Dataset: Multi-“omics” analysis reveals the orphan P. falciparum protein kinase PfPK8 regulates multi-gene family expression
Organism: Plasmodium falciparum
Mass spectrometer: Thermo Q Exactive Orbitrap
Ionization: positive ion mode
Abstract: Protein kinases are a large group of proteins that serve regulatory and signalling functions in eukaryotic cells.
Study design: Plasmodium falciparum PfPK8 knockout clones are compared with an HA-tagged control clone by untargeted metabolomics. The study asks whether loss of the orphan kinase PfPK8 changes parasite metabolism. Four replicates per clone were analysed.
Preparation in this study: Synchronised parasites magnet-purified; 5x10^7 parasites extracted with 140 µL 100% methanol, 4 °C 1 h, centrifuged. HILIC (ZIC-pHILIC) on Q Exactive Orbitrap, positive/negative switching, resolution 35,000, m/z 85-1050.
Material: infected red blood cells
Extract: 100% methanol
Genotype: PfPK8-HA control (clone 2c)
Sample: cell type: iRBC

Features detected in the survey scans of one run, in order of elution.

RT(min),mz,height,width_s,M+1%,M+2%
26.22,592.829,9.3e5,14,12,-
26.22,559.856,8.4e5,14,12,-
26.22,530.828,8.1e5,14,5,-
26.22,906.776,6.6e5,13,-,-
26.22,789.821,5.6e5,13,22,-
26.22,636.792,5.6e5,12,-,-
26.22,811.803,5.2e5,13,27,-
26.22,1136.741,5.0e5,13,24,-
26.22,760.793,4.4e5,10,-,-
26.22,873.803,3.9e5,13,-,-
26.22,539.846,3.8e5,14,-,-
26.22,623.829,3.1e5,12,-,-
26.22,1021.759,3.0e5,13,-,-
26.22,915.795,2.9e5,9,-,-
26.22,633.348,2.8e5,11,118,-
26.22,864.785,2.8e5,14,-,-
26.22,435.855,2.7e5,13,-,-
26.22,782.775,2.7e5,12,-,-
26.22,455.865,2.6e5,14,-,-
26.22,549.367,2.6e5,10,-,-
26.22,1158.724,2.6e5,8,-,-
26.22,957.784,2.5e5,16,-,-
26.22,320.904,2.2e5,15,-,-
26.22,622.358,2.2e5,13,-,-
26.22,453.892,2.2e5,9,-,-
26.22,706.340,2.0e5,11,-,-
26.22,790.323,1.8e5,8,68,-
26.22,697.323,1.8e5,4,-,-
26.22,541.819,1.7e5,12,-,-
26.22,1147.730,1.5e5,13,-,-
26.22,88.979,1.4e5,14,-,-
26.22,1178.728,1.4e5,7,-,-
26.22,571.349,1.3e5,7,-,-
26.22,764.738,1.1e5,6,-,-
26.24,486.837,1.2e6,16,5,-
26.24,358.893,1.0e6,16,-,-
26.24,643.838,8.8e5,12,-,-
26.24,747.830,7.6e5,14,18,-
26.24,466.845,6.8e5,11,-,-
26.24,208.938,6.5e5,17,-,-
26.24,698.797,6.2e5,12,-,-
26.24,612.835,5.6e5,13,-,-
26.24,990.758,4.5e5,11,-,-
26.24,979.767,3.9e5,13,-,-
26.24,497.855,3.9e5,11,-,-
26.24,675.340,2.9e5,13,69,-
26.24,499.827,2.7e5,13,-,-
26.24,1074.740,2.6e5,13,-,-
26.24,1220.723,2.5e5,14,37,-
26.24,843.303,2.4e5,9,63,-
26.24,568.874,2.2e5,13,-,-
26.24,707.811,2.1e5,8,-,-
26.24,844.773,2.1e5,14,-,-
26.24,686.330,2.1e5,11,73,-
26.24,296.883,2.0e5,9,-,-
26.24,770.313,1.9e5,9,73,-
26.24,896.287,1.8e5,4,-,-
26.24,812.304,1.8e5,12,79,-
26.24,1116.733,1.6e5,16,-,-
26.24,1096.721,1.5e5,5,-,-
26.24,1231.709,1.4e5,5,-,-
26.24,980.265,1.3e5,6,-,-
26.24,477.845,1.2e5,6,-,-
26.24,395.215,1.2e5,10,-,-
26.24,1041.765,1.2e5,16,-,-
26.24,1031.778,1.1e5,12,-,-
26.25,676.811,1.0e6,14,-,-
26.25,517.865,6.3e5,13,-,-
26.25,528.854,4.2e5,13,-,-
26.25,720.774,2.4e5,13,-,-
26.25,748.331,1.8e5,17,76,-
26.25,917.766,1.6e5,11,-,-
26.25,854.796,1.3e5,5,-,-
26.25,603.818,1.2e5,11,-,-
26.27,801.313,2.5e5,13,-,-
26.27,580.367,1.9e5,15,-,-
26.27,425.867,1.9e5,15,-,-
26.27,128.914,1.7e5,13,-,-
26.27,561.829,1.6e5,16,-,-
26.27,907.778,1.3e5,6,-,-
26.27,622.857,1.1e5,15,-,-
26.29,128.944,7.4e5,4,-,-
26.29,319.903,3.7e5,16,-,-
26.29,276.915,1.9e5,17,-,-
26.30,128.970,3.0e5,19,-,-
26.30,173.079,1.4e5,5,-,-
26.32,128.963,7.2e5,8,-,-
26.32,234.077,3.3e5,28,-,-
26.32,168.961,2.2e5,8,-,-
26.32,234.942,1.8e5,7,-,-
26.35,128.939,3.6e5,13,-,-
26.49,217.068,1.7e5,20,9,-
26.49,299.712,1.4e5,83,-,-
26.58,292.908,1.1e5,11,-,-
26.64,250.892,1.6e5,8,-,-
26.65,144.927,6.2e5,8,-,-
26.65,184.920,2.2e5,8,-,-
26.67,266.866,1.6e5,7,-,-
26.69,200.894,2.1e5,7,-,-
26.71,282.840,2.1e5,6,-,-
